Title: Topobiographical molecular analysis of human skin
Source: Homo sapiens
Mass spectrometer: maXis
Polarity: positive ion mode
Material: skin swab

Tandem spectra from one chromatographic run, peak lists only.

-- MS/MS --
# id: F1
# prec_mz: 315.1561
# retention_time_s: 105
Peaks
105.0328: 19,
105.0692: 4,
106.0343: 4,
149.0589: 100,
150.0637: 17,
151.0368: 3,
168.1007: 4,
170.0629: 4,
183.0368: 4,
223.1386: 5,
243.0805: 3,
252.0424: 4,
255.0626: 5,
260.0111: 4,
272.9764: 4,
297.0745: 3,
300.1838: 4,
311.1957: 3,
313.0116: 4

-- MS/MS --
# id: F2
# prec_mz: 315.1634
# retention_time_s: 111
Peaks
99.0404: 4,
105.0338: 30,
106.0379: 5,
129.1021: 5,
132.9939: 5,
136.0825: 5,
138.8767: 5,
149.0604: 100,
150.0620: 21,
151.0646: 5,
183.0961: 5,
187.0667: 4,
200.0206: 5,
214.1449: 4,
235.1033: 4,
239.1322: 5,
243.1333: 5,
245.0592: 5,
255.9717: 5,
279.0974: 5,
286.1900: 6,
300.1737: 5

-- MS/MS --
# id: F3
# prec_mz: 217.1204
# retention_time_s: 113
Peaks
95.0491: 6,
99.0424: 10,
105.0303: 12,
112.0809: 6,
115.0548: 10,
128.0471: 6,
139.0385: 7,
141.0997: 6,
143.0742: 13,
144.0813: 100,
145.0826: 38,
146.0451: 7,
160.0866: 7,
165.0878: 8,
167.1151: 12,
172.0940: 7,
175.0881: 7,
177.9992: 7,
181.0841: 7,
183.1015: 21,
188.0699: 11,
195.0492: 7

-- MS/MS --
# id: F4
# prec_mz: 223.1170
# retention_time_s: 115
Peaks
101.0589: 54,
105.0324: 74,
106.0354: 72,
122.0623: 56,
133.0673: 54,
137.0599: 54,
142.9573: 49,
142.9740: 56,
161.0449: 64,
161.0907: 59,
163.0759: 49,
175.0749: 51,
183.9608: 54,
185.1627: 64,
197.0121: 100,
197.1349: 59,
203.0661: 62,
207.0616: 72,
207.0948: 54,
215.1193: 54,
221.0470: 64,
221.0811: 54

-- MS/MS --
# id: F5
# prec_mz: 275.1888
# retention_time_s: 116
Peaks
101.0723: 14,
111.0807: 81,
112.0863: 11,
128.1061: 27,
129.0645: 81,
130.0495: 58,
131.0530: 8,
137.0600: 7,
147.0766: 66,
148.0785: 9,
159.0887: 8,
173.0551: 16,
188.0719: 13,
202.0877: 29,
205.0972: 17,
211.1428: 12,
239.0815: 7,
239.1387: 19,
240.1226: 14,
241.1246: 10,
257.1493: 100,
258.1527: 25

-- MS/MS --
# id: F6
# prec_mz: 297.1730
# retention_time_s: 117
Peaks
120.0813: 100,
120.9928: 39,
121.9921: 32,
147.0777: 30,
151.0448: 28,
166.0868: 77,
167.0914: 38,
169.0589: 82,
185.1302: 28,
192.0375: 34,
194.1427: 37,
198.0935: 49,
215.2214: 32,
227.0823: 39,
239.2362: 73,
249.0185: 31,
256.0399: 30,
257.2461: 80,
275.2625: 34,
277.2074: 30,
279.1319: 63,
280.1121: 52

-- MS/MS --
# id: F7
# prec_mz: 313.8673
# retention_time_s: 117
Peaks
101.0729: 3,
105.0341: 15,
106.0416: 3,
110.0713: 10,
129.0610: 6,
149.0595: 100,
150.0621: 10,
164.1164: 3,
176.0945: 4,
216.1207: 7,
237.1044: 3,
237.1350: 4,
239.0526: 3,
248.1032: 4,
253.0885: 4,
263.1485: 4,
266.0961: 3,
291.0268: 5,
294.8208: 4,
305.1118: 3,
311.1328: 3,
312.2561: 3

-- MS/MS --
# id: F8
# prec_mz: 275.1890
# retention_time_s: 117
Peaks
101.0700: 14,
102.0587: 6,
111.0808: 100,
112.0845: 18,
128.1062: 43,
129.0662: 54,
129.1081: 7,
130.0495: 71,
147.0760: 92,
148.0746: 10,
159.0933: 9,
173.0549: 7,
174.0645: 7,
202.0875: 24,
211.1442: 15,
239.1395: 29,
240.1231: 29,
257.0623: 7,
257.1483: 99,
257.2419: 6,
258.1534: 45,
259.1563: 9

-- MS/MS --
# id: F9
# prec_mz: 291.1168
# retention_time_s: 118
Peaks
89.0358: 5,
105.0373: 5,
115.0526: 9,
119.0509: 11,
123.0439: 46,
124.0471: 7,
127.0355: 6,
131.0506: 4,
139.0388: 100,
140.0428: 17,
147.0425: 23,
151.0854: 4,
161.0577: 6,
163.0734: 5,
165.0544: 32,
166.0609: 10,
169.0490: 4,
177.0561: 4,
179.0671: 5,
203.0763: 5,
207.0653: 18,
249.0748: 8

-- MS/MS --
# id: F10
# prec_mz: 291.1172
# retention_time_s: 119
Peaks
105.0693: 2,
111.0427: 2,
115.0538: 2,
119.0496: 4,
123.0441: 63,
124.0459: 5,
139.0390: 100,
140.0429: 8,
147.0440: 13,
148.0461: 2,
151.0380: 3,
161.0614: 2,
163.0401: 3,
163.0726: 2,
165.0549: 18,
166.0576: 3,
169.0499: 3,
207.0652: 14,
208.0698: 2,
249.0721: 4,
273.0779: 3,
289.1258: 2

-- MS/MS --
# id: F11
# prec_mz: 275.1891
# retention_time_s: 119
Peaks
101.0713: 14,
102.0736: 10,
111.0798: 90,
128.0651: 13,
128.1047: 21,
129.0657: 87,
129.1270: 11,
130.0495: 55,
145.0607: 11,
147.0771: 57,
148.0790: 18,
155.0629: 10,
171.1199: 11,
173.0551: 24,
187.0777: 10,
202.0827: 26,
211.1452: 23,
221.0470: 10,
239.0862: 10,
239.1398: 16,
240.1214: 16,
257.1496: 100

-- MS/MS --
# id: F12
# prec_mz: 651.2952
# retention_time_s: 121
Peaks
110.0702: 5,
123.0439: 3,
138.0906: 4,
139.0404: 5,
181.0171: 3,
193.1135: 4,
197.0957: 3,
199.0544: 3,
225.0078: 3,
273.0948: 3,
291.0881: 11,
323.0776: 3,
337.1027: 100,
338.1074: 22,
339.1019: 6,
367.1857: 5,
452.3134: 4,
455.5411: 4,
499.4522: 3,
503.6599: 3,
609.4976: 5,
637.7864: 3

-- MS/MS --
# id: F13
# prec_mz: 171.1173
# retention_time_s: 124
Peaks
93.0357: 7,
97.0267: 8,
108.0223: 8,
109.0306: 8,
109.0655: 8,
111.0082: 18,
112.0103: 9,
112.0473: 8,
119.0889: 7,
123.0448: 8,
125.0589: 30,
126.0295: 34,
130.9612: 7,
131.0841: 9,
141.0554: 75,
142.0571: 12,
149.0712: 10,
151.0381: 14,
152.0370: 9,
154.0248: 8,
169.0493: 100,
169.0948: 7

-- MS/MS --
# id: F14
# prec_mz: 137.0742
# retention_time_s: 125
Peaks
91.0526: 23,
94.0391: 20,
103.0433: 38,
109.0393: 25,
112.0446: 39,
115.0045: 23,
119.0543: 17,
119.9606: 17,
119.9780: 19,
121.0505: 39,
122.0361: 100,
123.0424: 32,
124.0561: 22,
125.0191: 24,
127.0412: 21,
133.0174: 19,
135.0779: 13

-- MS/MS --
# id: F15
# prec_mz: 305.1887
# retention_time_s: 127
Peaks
94.0398: 6,
122.0357: 21,
123.0402: 4,
129.1034: 4,
137.0603: 100,
138.0629: 13,
149.0616: 4,
152.0652: 7,
153.0666: 3,
155.0488: 3,
158.9967: 3,
167.0723: 4,
169.0621: 8,
197.0629: 4,
241.0821: 6,
243.1892: 3,
253.0885: 3,
273.1147: 5,
274.1177: 7,
285.1078: 3,
285.2783: 3,
286.2877: 3

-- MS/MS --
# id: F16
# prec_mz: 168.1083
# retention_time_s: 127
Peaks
107.0472: 5,
112.0473: 7,
115.0108: 5,
117.0907: 44,
118.0909: 5,
119.9497: 6,
121.0501: 8,
122.0448: 5,
123.0457: 6,
124.1149: 7,
127.0793: 5,
131.1073: 22,
134.0347: 8,
141.0569: 6,
141.0950: 6,
143.0334: 6,
148.0755: 7,
149.1163: 100,
150.1192: 19,
153.0862: 6,
157.0448: 5,
158.9967: 7

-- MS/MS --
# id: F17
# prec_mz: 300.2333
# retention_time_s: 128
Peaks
94.0403: 11,
94.9968: 2,
122.0373: 19,
133.0995: 2,
134.0968: 2,
137.0601: 100,
143.0549: 3,
149.0584: 3,
152.0619: 13,
153.0664: 3,
159.1372: 3,
167.0596: 4,
169.0661: 3,
170.0709: 2,
181.0627: 4,
196.0589: 3,
197.0638: 3,
213.0929: 3,
221.0716: 4,
241.0896: 3,
253.0834: 5,
273.1114: 8

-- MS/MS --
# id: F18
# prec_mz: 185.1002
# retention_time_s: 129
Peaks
91.0544: 4,
95.0123: 6,
97.9719: 10,
111.0461: 8,
123.0462: 10,
123.0799: 7,
123.1152: 5,
125.0615: 47,
125.9872: 6,
126.0649: 11,
129.0186: 5,
131.9733: 5,
141.9585: 11,
151.0732: 5,
152.0572: 5,
153.0540: 100,
154.0614: 49,
155.0644: 6,
169.0844: 5,
170.0555: 14,
174.0688: 5,
183.0977: 9

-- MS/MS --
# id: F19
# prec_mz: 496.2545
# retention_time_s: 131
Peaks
98.9712: 5,
125.0591: 18,
133.0502: 5,
150.0767: 7,
150.8631: 6,
153.0523: 14,
154.0582: 8,
170.0581: 7,
185.0799: 100,
186.0847: 21,
197.0819: 5,
264.1085: 5,
281.1003: 11,
295.0974: 7,
299.1082: 5,
311.1069: 7,
317.1244: 9,
347.1391: 18,
348.1394: 7,
363.1548: 5,
416.1286: 5,
493.9182: 5

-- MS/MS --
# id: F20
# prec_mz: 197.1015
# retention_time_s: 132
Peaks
93.0363: 7,
95.0491: 16,
108.0197: 27,
111.0821: 7,
114.9703: 7,
115.0513: 6,
119.0521: 8,
121.0671: 7,
125.0583: 34,
138.1024: 8,
149.0576: 7,
149.0906: 7,
151.0377: 100,
151.0789: 16,
152.0436: 10,
153.0853: 6,
165.0499: 7,
177.0862: 7,
179.0709: 45,
180.1382: 8,
181.0853: 28,
182.0887: 7

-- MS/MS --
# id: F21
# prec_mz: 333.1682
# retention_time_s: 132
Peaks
94.0422: 5,
105.0337: 24,
106.0400: 8,
122.0370: 13,
123.0456: 6,
130.0628: 5,
134.0354: 5,
137.0593: 87,
138.0638: 5,
149.0598: 41,
150.0629: 5,
151.0421: 6,
155.0844: 8,
167.0700: 100,
168.0734: 15,
188.0709: 12,
197.0121: 5,
205.0968: 5,
225.0914: 5,
271.0953: 17,
303.1230: 16,
315.1212: 8

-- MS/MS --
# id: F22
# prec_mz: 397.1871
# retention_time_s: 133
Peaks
105.0330: 26,
167.0710: 100,
171.0965: 26,
174.0897: 23,
184.0740: 26,
209.0787: 58,
211.0070: 27,
223.0942: 24,
227.0613: 24,
227.0910: 26,
237.1318: 24,
254.0508: 24,
265.1226: 24,
268.0683: 25,
270.0511: 23,
290.0981: 29,
297.0952: 29,
301.0975: 28,
314.0961: 30,
333.1273: 42,
345.1339: 34,
363.1282: 23

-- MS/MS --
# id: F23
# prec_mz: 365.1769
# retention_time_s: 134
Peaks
103.0573: 7,
123.0453: 9,
137.0599: 13,
153.0528: 12,
157.1336: 8,
167.0694: 100,
168.0754: 9,
181.8151: 9,
191.0708: 9,
198.0690: 12,
210.0839: 10,
241.0422: 8,
243.0971: 10,
256.0416: 8,
268.0748: 8,
290.0168: 8,
290.1184: 7,
301.1087: 14,
302.1065: 9,
313.1080: 8,
327.0421: 8,
345.1277: 16

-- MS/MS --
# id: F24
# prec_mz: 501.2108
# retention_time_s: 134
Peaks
125.0609: 32,
131.0499: 10,
137.0584: 16,
153.0565: 18,
158.9956: 12,
170.0664: 10,
185.0818: 38,
186.0860: 19,
209.0819: 12,
242.1113: 10,
243.1302: 14,
259.0528: 19,
281.1085: 14,
351.1017: 13,
387.1109: 10,
397.1105: 11,
423.2439: 19,
436.7246: 10,
453.1342: 15,
454.1367: 11,
498.1471: 100,
499.1485: 22

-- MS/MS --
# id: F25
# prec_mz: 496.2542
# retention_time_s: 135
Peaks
110.9757: 8,
115.0381: 11,
125.0592: 17,
133.0498: 25,
153.0546: 24,
154.0613: 20,
170.0587: 11,
182.0541: 9,
185.0804: 100,
186.0855: 17,
209.0801: 41,
227.0916: 33,
263.0888: 8,
281.1007: 28,
282.1060: 14,
299.1139: 16,
311.1099: 15,
317.1245: 27,
318.1258: 10,
340.0900: 9,
347.1336: 13,
406.1122: 8

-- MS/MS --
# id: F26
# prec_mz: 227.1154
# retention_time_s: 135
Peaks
95.0665: 10,
115.0546: 17,
135.0446: 13,
137.0606: 15,
139.0731: 21,
149.0616: 14,
150.9852: 9,
151.1147: 10,
152.0469: 14,
163.0386: 13,
166.0612: 14,
167.0702: 100,
168.0741: 14,
178.0609: 44,
178.1370: 10,
179.0663: 10,
183.0907: 14,
194.0540: 19,
195.0664: 31,
196.0715: 13,
209.0794: 59,
210.0797: 11

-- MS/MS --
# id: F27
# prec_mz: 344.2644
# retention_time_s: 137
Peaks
105.0332: 62,
106.0375: 17,
125.0546: 5,
132.9733: 5,
133.0856: 41,
134.0887: 6,
140.0468: 7,
163.0078: 5,
163.0741: 100,
164.0772: 9,
172.1175: 6,
177.1112: 26,
185.0788: 8,
215.0975: 8,
221.1340: 7,
239.1488: 16,
260.0467: 6,
265.1622: 11,
283.1851: 9,
284.1747: 9,
327.2007: 93,
328.2058: 23

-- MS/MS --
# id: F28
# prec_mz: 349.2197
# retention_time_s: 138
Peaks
83.8877: 52,
106.0394: 60,
123.0416: 52,
125.0611: 50,
137.0645: 60,
139.0430: 64,
139.0806: 60,
149.0273: 55,
152.0668: 60,
167.0352: 69,
183.0799: 62,
185.0796: 100,
186.0537: 55,
187.1101: 50,
189.1061: 52,
190.1410: 52,
220.1285: 62,
227.0701: 60,
271.0778: 60,
282.9399: 55,
319.1406: 67,
335.2217: 55

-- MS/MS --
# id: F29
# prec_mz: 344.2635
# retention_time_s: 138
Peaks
105.0327: 33,
106.0379: 13,
123.0416: 6,
133.0847: 16,
135.1000: 5,
163.0753: 100,
164.0788: 14,
165.0820: 5,
175.0721: 5,
177.1143: 9,
185.0807: 5,
197.1319: 7,
199.1160: 6,
211.0820: 6,
231.0661: 5,
239.1433: 5,
243.1952: 5,
254.0538: 6,
292.1842: 5,
315.0811: 11,
325.1736: 5,
327.2028: 26

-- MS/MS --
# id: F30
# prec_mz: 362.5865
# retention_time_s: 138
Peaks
105.0330: 42,
123.0483: 12,
129.1016: 15,
141.0453: 10,
143.1176: 18,
163.0758: 100,
164.0771: 27,
181.0491: 12,
191.0413: 9,
193.1189: 11,
213.1626: 10,
285.1111: 10,
289.0761: 10,
296.2013: 10,
303.0838: 11,
305.1551: 18,
307.1022: 10,
317.9519: 11,
339.2012: 10,
343.1538: 35,
344.1441: 12,
359.1494: 10

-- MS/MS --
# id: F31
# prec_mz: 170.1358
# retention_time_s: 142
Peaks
109.0629: 10,
110.0964: 8,
111.0120: 5,
111.0644: 5,
118.9630: 5,
124.1112: 5,
127.0545: 5,
127.0992: 5,
128.1077: 7,
130.0503: 5,
134.0928: 6,
135.1024: 5,
136.0144: 5,
141.0557: 5,
143.0428: 5,
152.0056: 5,
152.0766: 6,
152.1075: 100,
153.0877: 6,
153.1089: 14,
154.0617: 6,
163.0762: 5

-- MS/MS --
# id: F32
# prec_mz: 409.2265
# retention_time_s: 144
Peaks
106.0289: 40,
115.0534: 16,
124.0380: 59,
125.0425: 23,
128.0426: 16,
141.0548: 18,
164.0832: 17,
181.0503: 16,
183.0612: 16,
190.1329: 15,
223.1096: 19,
225.1092: 30,
250.0710: 65,
251.0764: 24,
268.0797: 100,
269.0830: 16,
278.1250: 17,
278.1634: 19,
313.1208: 16,
325.1465: 18,
342.0158: 16,
364.6984: 16

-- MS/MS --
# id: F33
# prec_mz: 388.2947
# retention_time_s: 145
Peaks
95.0842: 4,
119.0803: 4,
123.0889: 4,
131.0795: 4,
133.0856: 39,
166.0885: 4,
177.1127: 31,
178.1163: 7,
189.1293: 5,
207.1344: 12,
209.1533: 13,
210.1473: 4,
221.1373: 13,
225.1450: 5,
265.1670: 6,
295.1691: 4,
327.1140: 4,
327.2032: 10,
371.0743: 5,
371.2273: 100,
372.2287: 17,
373.2265: 7

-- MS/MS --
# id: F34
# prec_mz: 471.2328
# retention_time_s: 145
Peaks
145.0640: 29,
155.1198: 29,
167.0688: 50,
172.1331: 36,
208.1146: 31,
215.1379: 32,
222.1213: 31,
233.0835: 37,
243.0001: 33,
243.0841: 100,
251.1501: 33,
257.0671: 31,
283.1609: 41,
308.1556: 29,
331.1226: 32,
337.1322: 31,
373.1185: 31,
390.0740: 32,
409.1338: 31,
446.7324: 32,
456.7684: 33,
465.9411: 35

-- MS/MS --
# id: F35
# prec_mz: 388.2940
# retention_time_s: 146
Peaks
133.0857: 33,
177.1126: 27,
189.1265: 4,
207.1387: 9,
209.1535: 10,
221.1348: 6,
222.1288: 4,
237.1503: 5,
239.0892: 6,
245.0811: 4,
260.1058: 6,
262.0962: 5,
265.1628: 14,
306.1173: 4,
320.1078: 4,
327.1999: 16,
341.0679: 5,
365.1657: 4,
371.2269: 100,
372.1859: 6,
372.2332: 26,
386.2037: 7

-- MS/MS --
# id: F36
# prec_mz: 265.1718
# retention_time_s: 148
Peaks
111.0453: 21,
117.0660: 19,
121.0625: 35,
128.0615: 19,
129.0696: 26,
147.0801: 29,
149.0960: 21,
153.0729: 18,
158.0743: 19,
158.9982: 22,
159.0807: 25,
175.0740: 32,
187.1132: 27,
189.0884: 18,
193.0853: 100,
195.0745: 19,
205.1192: 20,
211.1116: 28,
217.1205: 20,
219.1421: 23,
229.1216: 33,
247.1335: 23

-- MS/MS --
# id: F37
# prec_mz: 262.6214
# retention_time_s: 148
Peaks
123.0816: 24,
133.0597: 21,
172.0887: 20,
175.0762: 19,
186.0809: 13,
193.0852: 21,
197.1237: 20,
200.1386: 13,
206.0764: 14,
209.1570: 17,
217.1215: 14,
227.1261: 14,
230.0640: 13,
236.0763: 27,
243.1144: 22,
244.1077: 13,
244.1601: 14,
251.0858: 100,
255.0659: 14,
260.0899: 20,
260.1867: 36,
261.1118: 76

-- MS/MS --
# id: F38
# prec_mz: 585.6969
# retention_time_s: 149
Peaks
110.0694: 96,
126.0549: 62,
129.1038: 94,
139.0385: 54,
161.0667: 56,
174.1187: 54,
186.1238: 52,
267.1681: 52,
326.1655: 58,
337.1012: 90,
338.0992: 52,
352.1509: 54,
365.1430: 80,
386.2287: 60,
430.1519: 52,
458.2295: 54,
569.3536: 54,
570.9393: 54,
579.2926: 100,
581.9467: 54,
583.2712: 52,
583.9148: 56

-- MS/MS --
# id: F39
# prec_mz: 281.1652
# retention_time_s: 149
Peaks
99.0068: 28,
111.1136: 31,
132.8313: 28,
158.9968: 30,
161.0995: 39,
163.0764: 28,
167.1768: 30,
169.1026: 28,
178.9953: 42,
183.0989: 74,
189.1200: 30,
207.1063: 41,
230.1576: 35,
250.0235: 36,
251.0959: 32,
251.1250: 32,
261.1990: 31,
262.1928: 30,
263.1305: 35,
265.1436: 100,
268.0856: 35,
279.0878: 73

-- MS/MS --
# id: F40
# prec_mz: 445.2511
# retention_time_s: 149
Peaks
105.0326: 11,
105.0720: 7,
119.0853: 10,
123.0837: 6,
133.0674: 7,
133.0972: 8,
147.1187: 7,
148.0800: 7,
175.0740: 8,
210.1099: 6,
211.1073: 9,
217.1227: 10,
227.0554: 7,
247.1351: 32,
249.1479: 6,
261.1141: 13,
265.1443: 100,
266.1436: 16,
355.1259: 6,
378.1433: 6,
430.1973: 6,
443.2525: 9

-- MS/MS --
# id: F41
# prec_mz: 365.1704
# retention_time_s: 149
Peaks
116.0751: 19,
125.0969: 23,
127.0345: 23,
128.0606: 38,
147.0461: 20,
163.0611: 20,
165.0510: 22,
181.0493: 22,
213.0539: 23,
221.0869: 20,
237.0707: 30,
243.1008: 47,
244.1141: 21,
246.0344: 35,
275.1592: 21,
276.0732: 23,
287.1024: 20,
299.0876: 23,
301.0632: 23,
313.1069: 100,
345.1249: 23,
363.1633: 38

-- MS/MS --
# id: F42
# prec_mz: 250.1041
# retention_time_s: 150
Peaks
98.9754: 40,
107.0497: 100,
110.9744: 28,
123.0837: 36,
133.0376: 33,
147.0791: 28,
152.9976: 28,
167.9669: 28,
170.0838: 30,
173.1310: 28,
176.0998: 28,
177.1408: 32,
184.0565: 81,
193.0632: 68,
201.0150: 69,
209.0593: 28,
221.0481: 46,
222.0829: 30,
230.9516: 28,
232.1284: 31,
233.1547: 32,
241.0843: 31

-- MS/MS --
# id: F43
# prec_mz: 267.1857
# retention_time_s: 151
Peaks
108.0781: 33,
122.0667: 34,
123.1218: 41,
125.0857: 34,
145.0641: 31,
153.0567: 31,
163.0763: 34,
175.0723: 34,
176.1050: 36,
191.1075: 38,
193.0562: 34,
193.0827: 33,
197.0958: 39,
204.0504: 39,
205.1083: 36,
207.1377: 34,
219.0387: 39,
227.1123: 41,
234.1228: 33,
248.1356: 67,
250.0769: 72,
265.1413: 100

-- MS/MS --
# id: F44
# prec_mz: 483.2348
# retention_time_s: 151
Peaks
115.0385: 22,
137.0583: 100,
149.0638: 25,
166.0731: 23,
175.0670: 22,
182.9929: 24,
248.0749: 23,
250.0793: 47,
261.1120: 37,
265.0954: 24,
265.1434: 31,
273.0488: 23,
283.1508: 42,
285.1133: 23,
297.1158: 25,
301.1036: 27,
303.0902: 30,
331.1574: 25,
361.1038: 23,
424.1607: 30,
480.1809: 40,
480.5247: 23

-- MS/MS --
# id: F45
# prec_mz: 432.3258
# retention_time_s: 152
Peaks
89.0620: 3,
115.0748: 3,
133.0865: 31,
134.0921: 5,
175.0971: 4,
177.1114: 19,
178.1120: 6,
186.0876: 3,
221.1408: 10,
265.1653: 8,
283.1739: 5,
320.0970: 3,
321.1293: 3,
327.1987: 7,
328.6620: 3,
349.2047: 3,
353.2187: 3,
359.2175: 4,
371.2304: 7,
415.2545: 100,
416.2586: 18,
418.6631: 4

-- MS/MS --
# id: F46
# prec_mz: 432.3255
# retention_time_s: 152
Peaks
133.0857: 37,
161.0642: 5,
161.1146: 5,
169.0483: 5,
177.1111: 22,
265.1643: 12,
269.0785: 5,
309.1973: 5,
319.1181: 5,
327.2054: 6,
354.6914: 5,
360.0736: 5,
371.2339: 6,
397.2492: 7,
398.2606: 5,
404.2624: 5,
415.2531: 100,
416.2594: 13,
417.2511: 7,
423.6820: 5,
429.2077: 9,
430.2125: 9

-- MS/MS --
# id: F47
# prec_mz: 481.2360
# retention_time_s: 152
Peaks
94.0432: 10,
122.0306: 13,
137.0596: 92,
138.0625: 25,
167.0714: 10,
181.0614: 15,
193.0639: 10,
194.0726: 10,
196.0784: 10,
222.0715: 14,
252.0837: 10,
265.0816: 25,
267.1096: 10,
284.1053: 11,
297.1111: 32,
315.1237: 100,
316.1249: 22,
317.1281: 13,
327.1239: 15,
337.1075: 16,
338.1160: 14,
339.1301: 10

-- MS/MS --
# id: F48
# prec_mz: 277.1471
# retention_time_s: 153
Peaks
103.0536: 40,
104.0569: 5,
116.0366: 6,
120.0812: 100,
127.0726: 5,
132.0994: 15,
133.1007: 5,
161.0717: 6,
166.0858: 26,
167.0883: 6,
186.0892: 9,
195.1357: 5,
207.0920: 6,
216.1339: 5,
231.0845: 5,
231.1135: 22,
232.1203: 9,
233.1698: 6,
243.1924: 6,
257.1993: 6,
257.2496: 6,
261.1026: 5

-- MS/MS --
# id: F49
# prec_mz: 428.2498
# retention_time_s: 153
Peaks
104.1069: 56,
122.9867: 19,
125.0010: 63,
133.0834: 51,
168.0700: 22,
184.0724: 100,
186.0891: 19,
204.1300: 19,
211.0736: 19,
226.1065: 25,
227.0854: 20,
228.0091: 19,
233.0836: 23,
242.1270: 19,
245.8287: 22,
271.1730: 21,
284.8698: 22,
305.1372: 25,
373.1916: 23,
391.1154: 24,
410.1956: 23,
415.2554: 33

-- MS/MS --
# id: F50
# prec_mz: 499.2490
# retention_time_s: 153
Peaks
122.0355: 17,
137.0588: 50,
138.0673: 8,
163.0738: 8,
183.0794: 13,
191.0443: 12,
218.0394: 8,
225.1093: 9,
227.0711: 11,
228.0714: 12,
234.1137: 9,
237.0922: 9,
271.0963: 100,
272.1031: 25,
273.1133: 19,
283.1427: 12,
285.1182: 11,
299.1035: 10,
337.1044: 9,
384.1674: 8,
425.8373: 10,
432.1418: 8

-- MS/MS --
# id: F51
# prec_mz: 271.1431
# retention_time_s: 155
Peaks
103.0533: 76,
105.0346: 64,
117.0689: 73,
128.0628: 73,
131.0499: 88,
138.0438: 70,
152.0620: 100,
155.0701: 67,
183.0853: 85,
185.0611: 70,
187.0966: 82,
199.0600: 76,
200.0767: 82,
205.0511: 79,
211.0689: 67,
212.0792: 67,
230.0308: 76,
234.9203: 70,
237.0613: 67,
242.0834: 73,
243.0991: 94,
266.0829: 70

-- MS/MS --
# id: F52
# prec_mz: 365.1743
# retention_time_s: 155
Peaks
123.0814: 11,
149.0007: 13,
149.0562: 24,
150.0652: 16,
153.0368: 13,
153.0604: 12,
163.0737: 11,
183.0653: 19,
193.0112: 14,
210.1069: 12,
224.0514: 13,
225.9302: 11,
234.1231: 100,
235.1235: 28,
243.1003: 28,
252.0961: 12,
258.1179: 11,
278.1249: 13,
281.0803: 22,
297.1088: 12,
363.1356: 16,
363.1903: 32

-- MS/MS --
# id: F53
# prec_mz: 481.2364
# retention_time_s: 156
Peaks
95.0529: 9,
118.0951: 9,
122.0348: 14,
137.0589: 100,
138.0617: 30,
147.0423: 12,
182.0710: 10,
209.0937: 12,
239.0717: 12,
241.0868: 10,
265.0928: 12,
267.1037: 12,
297.1135: 20,
309.1281: 18,
315.1227: 59,
316.1293: 16,
329.0694: 9,
383.1234: 9,
449.1770: 11,
451.1724: 12,
452.1711: 9,
464.1674: 11

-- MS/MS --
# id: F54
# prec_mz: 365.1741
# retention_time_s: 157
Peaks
99.0463: 51,
121.0430: 51,
138.0976: 49,
163.0711: 47,
171.1493: 65,
193.0885: 47,
193.1269: 47,
194.0816: 51,
196.0866: 47,
198.1857: 47,
199.1021: 55,
199.1497: 69,
204.0559: 51,
209.0707: 47,
216.0416: 45,
243.0982: 100,
253.0503: 45,
270.0967: 47,
293.1604: 51,
346.1387: 63,
347.1132: 45,
363.1553: 47

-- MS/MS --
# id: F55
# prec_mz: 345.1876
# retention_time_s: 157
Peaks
91.0544: 7,
105.0330: 78,
113.0956: 7,
133.1062: 7,
137.0575: 8,
151.0394: 12,
153.0246: 7,
163.0752: 100,
164.0794: 29,
169.1205: 7,
181.0482: 12,
218.1067: 7,
219.9899: 7,
229.1172: 8,
230.1506: 9,
237.0889: 7,
239.1352: 7,
253.1389: 7,
292.1588: 8,
309.1102: 8,
329.1576: 8,
337.1502: 8

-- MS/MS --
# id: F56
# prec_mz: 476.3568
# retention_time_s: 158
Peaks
97.9669: 5,
133.0845: 39,
177.1112: 17,
207.1032: 6,
221.1360: 9,
221.2361: 5,
225.1061: 6,
265.1663: 12,
267.1531: 11,
274.0845: 5,
276.0068: 5,
283.1775: 11,
309.1882: 5,
312.3752: 5,
333.1138: 5,
337.1094: 5,
353.2168: 5,
391.1144: 8,
415.2537: 6,
459.2787: 100,
460.2834: 29,
461.2920: 14

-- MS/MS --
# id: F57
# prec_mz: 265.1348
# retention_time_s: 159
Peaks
91.0563: 4,
115.0549: 13,
128.0614: 8,
129.0713: 8,
141.0690: 6,
142.0763: 4,
144.0568: 7,
145.0658: 4,
157.0633: 4,
161.0596: 8,
173.0598: 8,
187.0756: 7,
189.0597: 5,
201.0497: 4,
203.0676: 4,
204.0792: 6,
205.0826: 5,
207.0974: 13,
219.1030: 6,
221.1514: 4,
249.1115: 100,
250.1175: 14

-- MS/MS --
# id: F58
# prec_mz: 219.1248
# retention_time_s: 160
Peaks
115.0539: 27,
128.0600: 14,
129.0680: 12,
131.0472: 27,
131.0865: 14,
141.0697: 9,
144.0552: 15,
145.0644: 16,
157.0651: 15,
158.0709: 15,
159.0774: 16,
172.0573: 10,
173.0606: 15,
177.0885: 10,
179.0043: 11,
183.0997: 12,
187.0761: 9,
189.0912: 100,
190.0962: 15,
191.1040: 19,
201.0918: 54,
217.1016: 11

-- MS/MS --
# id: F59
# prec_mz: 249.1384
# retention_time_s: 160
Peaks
105.0682: 28,
115.0537: 46,
116.0588: 32,
129.0699: 33,
131.0886: 24,
141.0684: 64,
144.0572: 23,
157.0658: 36,
159.0785: 79,
160.0824: 25,
187.0755: 100,
189.0916: 58,
190.0944: 36,
191.1017: 27,
193.0869: 27,
204.0802: 38,
207.0984: 24,
216.0806: 22,
219.1030: 26,
231.1033: 34,
231.1345: 29,
234.0910: 26

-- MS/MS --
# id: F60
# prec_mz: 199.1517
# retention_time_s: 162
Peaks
98.0672: 49,
109.0993: 43,
111.0434: 49,
115.0575: 43,
119.0519: 53,
127.1127: 45,
133.0304: 45,
137.0640: 94,
139.9799: 45,
143.1069: 100,
145.0974: 43,
153.0957: 45,
156.0371: 47,
157.0869: 55,
159.0667: 49,
172.0546: 53,
174.0712: 45,
179.1080: 51,
181.0570: 45,
181.0851: 67,
184.1304: 45,
197.1162: 59
